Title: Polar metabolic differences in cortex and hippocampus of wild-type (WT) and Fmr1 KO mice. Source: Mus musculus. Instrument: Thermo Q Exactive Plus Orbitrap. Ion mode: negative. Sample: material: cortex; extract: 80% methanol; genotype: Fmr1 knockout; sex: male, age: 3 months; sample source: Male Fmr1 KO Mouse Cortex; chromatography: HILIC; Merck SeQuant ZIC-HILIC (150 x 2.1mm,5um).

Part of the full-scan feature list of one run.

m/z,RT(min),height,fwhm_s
78.958,15.88,1.8e5,15
174.040,15.95,2.6e5,6
110.035,15.95,4.5e4,28
146.045,15.95,4.4e4,6
137.060,15.98,3.3e4,6
83.024,16.02,2.5e5,9
121.040,16.02,2.2e5,25
137.035,16.02,7.4e4,12
202.073,16.02,6.4e4,12
124.006,16.05,3.0e5,4
145.051,16.05,2.8e5,9
121.028,16.05,2.6e5,10
122.035,16.05,2.5e5,9
148.051,16.05,2.4e5,9
175.024,16.05,2.1e5,6
131.035,16.05,1.9e5,6
134.035,16.05,1.9e5,10
91.029,16.05,1.8e5,10
136.051,16.05,1.8e5,9
163.062,16.05,1.7e5,10
121.051,16.05,1.6e5,10
120.056,16.05,1.5e5,10
108.019,16.05,1.4e5,10
133.051,16.05,1.3e5,9
105.045,16.05,1.3e5,10
92.024,16.05,1.3e5,10
157.051,16.05,1.1e5,15
171.067,16.05,1.1e5,10
107.024,16.05,1.1e5,9
130.040,16.05,1.1e5,15
118.040,16.05,1.1e5,12
175.062,16.05,1.0e5,15
149.046,16.05,1.0e5,9
150.066,16.05,9.4e4,6
147.067,16.05,9.3e4,10
162.066,16.05,8.5e4,10
160.051,16.05,8.4e4,9
189.077,16.05,8.4e4,12
119.024,16.05,8.3e4,7
146.035,16.05,7.9e4,6
